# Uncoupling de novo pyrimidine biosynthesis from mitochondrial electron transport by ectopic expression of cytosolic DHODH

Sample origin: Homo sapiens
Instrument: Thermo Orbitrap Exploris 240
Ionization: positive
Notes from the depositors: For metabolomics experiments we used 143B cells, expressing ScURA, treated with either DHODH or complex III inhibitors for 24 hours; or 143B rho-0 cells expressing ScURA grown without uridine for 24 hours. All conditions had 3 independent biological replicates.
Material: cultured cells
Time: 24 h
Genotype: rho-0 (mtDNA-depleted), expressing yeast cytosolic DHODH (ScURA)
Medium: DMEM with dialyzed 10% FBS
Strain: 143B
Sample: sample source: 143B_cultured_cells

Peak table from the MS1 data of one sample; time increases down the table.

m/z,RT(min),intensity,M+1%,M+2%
144.064,6.63,7.8e4,-,-
402.094,6.63,7.5e4,-,-
175.108,6.63,7.0e4,-,-
279.119,6.65,3.3e5,-,-
235.080,6.65,2.2e5,-,-
130.086,6.65,2.1e5,-,-
292.036,6.65,1.8e5,-,-
234.134,6.65,1.3e5,-,-
255.155,6.65,1.3e5,-,-
273.145,6.65,7.6e4,-,-
275.160,6.67,2.5e5,15,-
315.159,6.67,1.7e5,-,-
218.139,6.67,7.5e4,-,-
227.103,6.68,1.3e5,-,-
397.234,6.68,1.1e5,-,-
277.090,6.70,9.0e5,12,-
133.061,6.70,4.1e5,-,-
401.228,6.70,1.7e5,28,-
231.134,6.70,1.6e5,-,-
293.063,6.70,1.3e5,-,-
488.178,6.70,9.9e4,-,-
247.079,6.70,9.0e4,-,-
286.176,6.70,7.9e4,-,-
356.191,6.70,6.8e4,-,-
177.025,6.71,1.4e5,-,-
300.165,6.71,1.2e5,-,-
282.118,6.71,7.2e4,-,-
235.129,6.71,6.6e4,-,-
146.118,6.73,6.4e5,9,-
240.144,6.73,1.1e5,-,-
261.121,6.73,1.1e5,-,-
385.129,6.74,3.8e5,15,-
220.118,6.74,1.3e5,-,-
117.066,6.74,1.2e5,-,-
415.211,6.74,8.7e4,-,-
294.033,6.74,6.4e4,-,-
302.208,6.76,1.2e5,-,-
373.208,6.76,1.2e5,-,-
174.112,6.76,1.1e5,-,-
232.129,6.76,1.0e5,-,-
339.264,6.76,9.5e4,-,-
260.149,6.77,4.6e5,14,-
383.218,6.79,2.1e5,-,-
236.150,6.79,1.5e5,-,-
212.090,6.79,1.2e5,-,-
440.276,6.81,1.5e5,25,-
260.161,6.82,3.7e5,10,-
203.132,6.82,2.0e5,-,-
166.063,6.82,9.4e4,-,-
182.081,6.84,8.5e5,-,-
220.118,6.84,5.1e5,-,-
386.229,6.84,1.7e5,-,-
398.229,6.84,1.6e5,-,-
192.123,6.84,1.3e5,-,-
168.069,6.84,1.1e5,-,-
350.102,6.84,9.6e4,-,-
222.112,6.84,7.8e4,-,-
323.160,6.84,7.4e4,-,-
274.176,6.84,6.9e4,-,-
218.102,6.84,6.9e4,-,-
284.134,6.85,3.4e5,-,-
201.087,6.85,1.1e5,-,-
183.161,6.85,8.2e4,-,-
90.055,6.87,3.2e5,-,-
543.183,6.87,2.7e5,22,-
403.133,6.87,2.0e5,-,-
226.080,6.87,1.3e5,-,-
429.208,6.87,1.1e5,-,-
565.166,6.87,1.1e5,-,-
361.208,6.87,9.9e4,-,-
322.107,6.87,8.1e4,-,-
412.036,6.87,7.7e4,-,-
274.092,6.88,8.6e5,14,-
641.202,6.88,1.1e5,-,-
348.069,6.88,1.1e5,-,-
413.177,6.88,1.1e5,-,-
194.097,6.88,9.9e4,-,-
136.062,6.88,9.2e4,-,-
314.085,6.88,6.9e4,-,-
292.103,6.90,6.8e5,12,-
204.136,6.90,4.3e5,11,-
341.171,6.90,2.6e5,-,-
284.197,6.90,2.4e5,-,-
369.202,6.90,2.2e5,26,-
148.097,6.90,1.8e5,-,-
175.071,6.90,1.3e5,-,-
212.090,6.90,1.3e5,-,-
204.098,6.90,9.6e4,-,-
194.098,6.90,9.2e4,-,-
95.060,6.90,8.9e4,-,-
663.184,6.90,8.2e4,-,-
355.171,6.90,7.6e4,-,-
342.202,6.90,7.5e4,-,-
279.159,6.90,6.7e4,-,-
262.129,6.90,6.5e4,-,-
370.051,6.90,6.3e4,-,-
146.165,6.91,5.0e5,-,-
354.077,6.91,3.9e5,17,-
144.102,6.91,3.6e5,-,-
384.150,6.91,3.5e5,-,-
126.091,6.91,7.9e4,-,-
487.214,6.91,7.6e4,-,-
103.087,6.93,5.2e5,-,-
215.066,6.93,2.1e5,-,-
98.097,6.93,7.6e4,-,-
332.076,6.93,6.8e4,-,-
414.227,6.93,6.7e4,-,-
168.077,6.95,3.4e5,-,-
231.098,6.95,3.3e5,-,-
220.118,6.95,2.6e5,-,-
298.097,6.95,1.7e5,-,-
168.102,6.95,1.2e5,-,-
147.022,6.95,1.1e5,-,-
188.103,6.95,9.7e4,-,-
189.123,6.96,9.5e4,-,-
364.151,6.96,9.2e4,-,-
88.112,6.96,7.4e4,-,-
412.208,6.96,7.1e4,-,-
184.064,6.96,6.9e4,-,-
74.060,6.98,8.1e5,-,-
317.171,6.98,1.8e5,-,-
220.133,6.98,1.1e5,-,-
222.097,6.98,1.0e5,-,-
401.195,6.98,9.7e4,-,-
245.150,6.98,8.3e4,-,-
611.181,6.98,8.0e4,-,-
246.134,6.98,6.7e4,-,-
121.069,6.99,9.8e5,-,-
86.060,6.99,3.3e5,-,-
617.220,6.99,1.5e5,-,-
134.081,6.99,1.0e5,-,-
832.116,6.99,9.4e4,-,-
260.172,7.01,2.3e5,-,-
589.198,7.01,1.4e5,-,-
216.084,7.01,1.3e5,-,-
305.070,7.01,1.3e5,-,-
375.117,7.01,1.3e5,-,-
236.073,7.01,1.1e5,-,-
429.172,7.01,1.0e5,-,-
479.091,7.01,9.2e4,-,-
264.144,7.01,8.9e4,-,-
351.114,7.01,7.8e4,-,-
365.192,7.01,7.1e4,-,-
164.029,7.02,5.4e5,-,-
810.134,7.02,4.4e5,-,-
345.166,7.02,2.9e5,-,-
421.132,7.02,2.2e5,-,-
422.106,7.02,1.9e5,-,-
445.165,7.02,1.7e5,-,-
233.113,7.02,1.6e5,-,-
342.166,7.02,1.6e5,-,-
289.176,7.02,1.4e5,-,-
216.067,7.02,1.2e5,-,-
408.234,7.02,1.0e5,-,-
274.188,7.02,1.0e5,-,-
298.064,7.02,7.1e4,-,-
172.133,7.02,7.0e4,-,-
316.285,7.02,6.3e4,-,-
406.132,7.04,1.1e6,20,-
213.095,7.04,2.7e5,-,-
176.092,7.04,1.9e5,-,-
432.245,7.04,1.4e5,-,-
400.244,7.04,1.3e5,-,-
131.082,7.04,6.9e4,-,-
250.051,7.05,5.6e5,-,-
159.113,7.05,4.8e5,-,-
401.215,7.05,3.1e5,18,-
414.102,7.05,2.5e5,-,-
365.106,7.05,1.7e5,-,-
423.183,7.05,1.5e5,-,-
144.982,7.05,1.3e5,-,-
396.129,7.05,9.4e4,-,-
178.123,7.05,7.8e4,-,-
174.128,7.05,7.6e4,-,-
225.168,7.05,6.7e4,-,-
386.192,7.05,6.7e4,-,-
759.573,7.05,6.6e4,-,-
64.528,7.07,8.6e5,-,-
263.074,7.07,2.6e5,-,-
212.102,7.07,1.9e5,-,-
405.190,7.07,1.4e5,-,-
811.137,7.07,1.4e5,-,-
162.076,7.07,1.1e5,-,-
191.103,7.07,9.9e4,-,-
125.071,7.07,7.9e4,-,-
733.558,7.07,7.5e4,-,-
171.149,7.09,6.7e5,-,-
169.986,7.09,2.8e5,-,-
161.092,7.09,2.6e5,-,-
212.089,7.09,2.2e5,-,-
358.197,7.09,2.0e5,-,-
436.084,7.09,1.8e5,-,-
240.144,7.09,1.8e5,-,-
214.012,7.09,1.7e5,-,-
225.196,7.09,1.7e5,-,-
786.601,7.09,1.7e5,57,-
253.130,7.09,1.6e5,-,-
158.154,7.09,1.5e5,-,-
430.230,7.09,1.5e5,-,-
416.097,7.09,1.4e5,-,-
380.301,7.09,1.4e5,-,-
216.008,7.09,1.1e5,-,-
513.126,7.09,9.1e4,-,-
183.102,7.09,8.1e4,-,-
148.004,7.10,4.0e5,-,-
306.181,7.10,3.0e5,-,-
761.589,7.10,1.6e5,-,-
317.182,7.10,1.6e5,-,-
503.208,7.10,1.1e5,-,-
188.139,7.10,9.0e4,-,-
808.585,7.10,6.6e4,-,-
165.112,7.10,6.4e4,-,-
121.063,7.12,3.3e5,-,-
552.104,7.12,2.1e5,-,-
371.316,7.12,1.3e5,-,-
405.144,7.12,1.1e5,-,-
169.058,7.13,4.6e5,-,-
332.147,7.13,3.0e5,-,-
294.155,7.13,2.1e5,-,-
484.107,7.13,2.1e5,-,-
523.048,7.13,1.9e5,-,-
130.086,7.13,1.9e5,-,-
329.171,7.13,1.8e5,-,-
399.188,7.13,1.8e5,-,-
301.000,7.13,1.6e5,-,-
258.159,7.13,1.4e5,-,-
172.986,7.13,1.0e5,-,-
309.181,7.13,1.0e5,-,-
366.140,7.13,7.7e4,-,-
185.077,7.13,7.1e4,-,-
530.122,7.15,4.4e5,-,-
245.080,7.15,3.7e5,-,-
417.223,7.15,3.1e5,-,-
495.109,7.15,3.1e5,-,-
384.213,7.15,2.4e5,-,-
385.154,7.15,2.0e5,-,-
655.136,7.15,1.9e5,-,-
335.279,7.15,1.5e5,-,-
341.156,7.15,1.5e5,-,-
313.140,7.15,1.4e5,-,-
217.107,7.15,1.1e5,-,-
398.033,7.16,3.7e5,-,-
405.107,7.16,3.6e5,-,-
307.186,7.16,3.0e5,-,-
427.089,7.16,2.3e5,-,-
166.063,7.16,8.7e4,-,-
125.000,7.18,7.0e5,-,-
633.154,7.18,1.7e5,-,-
237.196,7.18,1.2e5,-,-
130.050,7.18,9.9e4,-,-
172.153,7.18,9.3e4,-,-
149.081,7.18,8.9e4,-,-
258.096,7.19,9.4e5,-,-
258.129,7.19,6.3e5,-,-
258.134,7.19,5.4e5,-,-
258.088,7.19,5.2e5,-,-
258.138,7.19,2.7e5,-,-
128.018,7.19,1.8e5,-,-
336.275,7.19,1.3e5,-,-
150.112,7.19,1.0e5,-,-
219.134,7.21,4.3e5,-,-
258.079,7.21,3.3e5,-,-
258.144,7.21,2.4e5,-,-
88.039,7.21,2.1e5,-,-
616.195,7.21,1.8e5,-,-
196.118,7.21,1.7e5,-,-
273.108,7.21,1.4e5,-,-
282.096,7.21,1.3e5,-,-
187.071,7.21,1.3e5,-,-
73.028,7.21,8.9e4,-,-
362.084,7.22,8.3e5,-,-
662.210,7.22,6.1e5,-,-
526.198,7.22,5.8e5,-,-
470.202,7.22,4.1e5,-,-
309.129,7.22,3.8e5,-,-
599.703,7.22,2.9e5,-,-
257.890,7.22,1.6e5,-,-
125.000,7.24,1.0e6,-,-
284.107,7.24,6.9e5,-,-
64.527,7.24,6.6e5,-,-
451.188,7.24,3.8e5,-,-
124.999,7.24,3.5e5,-,-
71.073,7.24,3.5e5,-,-
684.191,7.24,3.5e5,-,-
98.985,7.24,2.8e5,-,-
261.605,7.24,2.8e5,-,-
277.084,7.24,2.6e5,-,-
60.081,7.24,2.5e5,-,-
64.778,7.24,2.4e5,-,-
98.984,7.24,2.2e5,-,-
355.186,7.24,2.0e5,-,-
728.254,7.24,1.8e5,-,-
564.290,7.24,1.8e5,-,-
270.110,7.24,1.7e5,-,-
258.330,7.24,1.7e5,-,-
71.073,7.24,1.4e5,-,-
156.981,7.24,1.0e5,-,-
553.169,7.26,6.4e5,-,-
283.110,7.26,3.0e5,-,-
221.019,7.26,2.5e5,-,-
610.693,7.26,2.2e5,-,-
291.253,7.26,1.9e5,-,-
361.088,7.26,1.9e5,-,-
523.199,7.26,1.9e5,-,-
128.803,7.26,1.6e5,-,-
196.126,7.26,1.1e5,-,-
794.298,7.27,1.1e6,30,-
258.124,7.27,1.1e6,-,-
262.103,7.27,7.7e5,-,-
772.316,7.27,7.3e5,34,-
86.096,7.27,2.5e5,-,-
593.190,7.27,2.0e5,-,-
663.213,7.27,2.0e5,-,-
86.097,7.27,1.8e5,-,-
257.895,7.27,1.5e5,-,-
240.100,7.27,1.5e5,-,-
210.134,7.27,1.2e5,-,-
665.747,7.29,7.9e5,41,-
226.926,7.29,3.8e5,-,-
534.187,7.29,2.7e5,-,-
642.739,7.29,2.0e5,-,-
227.201,7.29,1.9e5,-,-
352.176,7.29,1.8e5,-,-
105.110,7.29,1.8e5,-,-
231.098,7.29,1.1e5,-,-
156.991,7.29,1.0e5,-,-
195.123,7.30,8.6e5,-,-
537.697,7.30,4.8e5,-,-
514.188,7.30,3.7e5,44,-
375.199,7.30,3.0e5,-,-
748.283,7.30,2.8e5,-,-
181.090,7.30,2.5e5,-,-
663.236,7.30,2.1e5,-,-
408.644,7.30,2.1e5,-,-
327.155,7.30,1.8e5,-,-
554.172,7.30,1.7e5,-,-
166.063,7.30,1.6e5,-,-
209.138,7.30,1.0e5,-,-
129.066,7.32,1.1e6,-,-
366.191,7.32,1.1e6,28,-
258.134,7.32,3.0e5,-,-
427.161,7.32,2.8e5,-,-
526.699,7.32,2.8e5,-,-
350.290,7.32,1.7e5,-,-
240.144,7.32,1.7e5,-,-
482.142,7.32,1.7e5,-,-
254.160,7.32,1.4e5,-,-
317.193,7.32,1.4e5,-,-
102.091,7.32,1.1e5,-,-
176.971,7.32,9.6e4,-,-
491.180,7.33,9.6e5,17,-
146.165,7.33,4.9e5,-,-
170.058,7.33,4.5e5,-,-
344.228,7.33,1.7e5,-,-
92.059,7.33,1.5e5,-,-
421.132,7.33,1.3e5,-,-
251.186,7.33,8.7e4,-,-
456.056,7.35,1.6e5,-,-
100.039,7.35,1.5e5,-,-
112.087,7.35,1.4e5,-,-
213.149,7.35,9.7e4,-,-
170.096,7.35,7.7e4,-,-
389.180,7.36,6.7e5,-,-
166.107,7.36,3.6e5,-,-
343.165,7.36,2.2e5,-,-
328.187,7.36,1.9e5,-,-
174.124,7.36,1.6e5,-,-
732.554,7.36,1.1e5,-,-
91.058,7.38,1.0e6,-,-
133.074,7.38,5.3e5,-,-
230.096,7.38,4.8e5,-,-
114.091,7.38,3.9e5,-,-
261.108,7.38,1.6e5,-,-
225.196,7.38,1.2e5,-,-
228.196,7.38,1.1e5,-,-
279.159,7.38,9.8e4,-,-
237.196,7.38,7.7e4,-,-
172.133,7.38,7.4e4,-,-
234.077,7.39,9.8e5,9,-
386.169,7.39,4.3e5,-,-
202.069,7.39,2.6e5,-,-
313.140,7.39,1.9e5,-,-
333.169,7.39,1.8e5,-,-
250.051,7.39,1.8e5,-,-
284.080,7.39,1.2e5,-,-
371.316,7.39,1.0e5,-,-
158.165,7.39,9.6e4,-,-
391.175,7.39,9.1e4,-,-
470.261,7.39,8.3e4,-,-
350.121,7.39,8.2e4,-,-
324.144,7.39,7.7e4,-,-
129.062,7.41,2.1e5,-,-
261.145,7.41,1.9e5,-,-
335.095,7.41,1.7e5,-,-
182.081,7.41,9.1e4,-,-
209.154,7.41,6.8e4,-,-
83.060,7.43,6.8e5,-,-
406.132,7.43,2.6e5,-,-
710.096,7.43,1.3e5,-,-
298.097,7.43,1.2e5,-,-
